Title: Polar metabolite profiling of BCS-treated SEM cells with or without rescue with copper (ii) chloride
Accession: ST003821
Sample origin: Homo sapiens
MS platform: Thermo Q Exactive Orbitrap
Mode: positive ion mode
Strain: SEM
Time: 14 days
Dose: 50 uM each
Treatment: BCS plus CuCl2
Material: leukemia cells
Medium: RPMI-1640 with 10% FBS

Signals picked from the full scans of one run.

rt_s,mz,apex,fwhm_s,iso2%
15,158.986,7.5e4,88,-
18,208.934,8.4e4,91,-
18,183.017,5.9e4,84,-
19,139.988,2.7e5,83,-
19,222.950,6.1e4,65,-
20,214.984,3.2e5,86,-
22,169.002,1.2e5,56,-
23,207.017,6.4e5,73,40
23,167.986,6.0e4,77,-
25,165.991,1.5e5,64,-
25,181.014,7.9e4,60,-
26,178.986,2.4e5,91,-
26,156.991,1.9e5,94,-
26,216.979,1.2e5,91,-
26,115.964,1.0e5,90,-
26,130.164,7.0e4,19,-
26,202.964,5.7e4,88,-
27,200.968,1.5e5,79,-
29,141.983,1.0e5,90,-
30,180.982,1.0e5,77,-
32,194.997,2.6e5,94,-
34,184.002,8.8e4,93,-
44,117.959,5.0e4,73,-
45,171.102,5.8e4,91,-
50,339.310,8.4e4,59,-
51,343.145,5.3e4,37,-
55,210.196,7.8e4,52,-
58,238.199,4.0e5,59,-
67,146.980,2.2e5,65,-
78,182.190,1.4e5,51,-
78,199.217,7.9e4,36,-
81,400.886,5.5e4,63,-
82,223.096,5.6e4,60,-
84,343.145,5.2e4,21,-
85,518.900,5.2e4,73,-
87,304.899,5.6e4,81,-
90,382.876,5.0e4,44,-
91,211.180,2.1e5,51,-
102,367.004,1.2e5,6,-
102,441.269,7.8e4,6,-
104,884.537,6.7e5,7,-
104,885.541,6.3e5,9,-
104,336.325,6.0e5,21,-
104,794.587,5.9e5,4,-
105,625.515,6.2e5,7,-
105,930.602,6.0e5,7,-
105,928.587,5.3e5,6,-
105,395.365,4.9e5,7,-
105,397.345,3.7e5,6,-
105,651.530,3.1e5,6,-
105,653.547,2.9e5,6,-
105,280.263,2.7e5,6,-
105,631.561,2.5e5,7,-
105,341.304,2.4e5,7,-
105,834.526,2.4e5,4,-
105,699.155,2.1e5,10,-
105,810.523,1.8e5,9,-
107,901.340,5.3e5,6,-
107,639.570,4.1e5,7,-
107,865.571,4.0e5,9,-
107,932.616,3.8e5,6,-
107,684.550,3.6e5,6,-
107,927.421,3.6e5,9,-
107,87.839,3.5e5,7,-
107,693.323,2.7e5,6,-
107,863.557,2.5e5,9,-
108,612.551,6.6e5,7,-
108,313.273,6.3e5,9,-
108,638.568,6.2e5,9,-
108,774.536,5.9e5,9,-
108,520.508,5.9e5,7,-
108,87.733,5.3e5,12,-
108,92.508,4.9e5,9,-
108,449.336,4.6e5,7,-
108,610.179,4.6e5,13,-
108,518.368,4.6e5,7,-
108,672.269,4.4e5,9,-
108,695.353,4.2e5,6,-
108,89.617,3.8e5,9,-
108,610.536,3.5e5,6,-
108,429.287,3.5e5,7,-
108,852.548,3.3e5,9,-
109,742.533,6.7e5,17,-
109,740.518,6.1e5,12,-
109,760.211,4.4e5,7,-
109,758.214,4.3e5,15,-
109,738.538,3.7e5,9,-
109,92.844,3.6e5,9,-
109,759.214,3.6e5,9,-
109,449.148,3.5e5,6,-
109,611.181,3.4e5,9,-
109,415.273,3.1e5,6,-
109,85.394,3.0e5,9,-
109,88.060,2.2e5,7,-
111,92.732,6.5e5,12,-
111,462.966,6.4e5,9,-
111,466.174,6.2e5,9,-
111,89.618,5.8e5,7,-
111,870.988,5.5e5,9,-
111,822.595,5.5e5,10,-
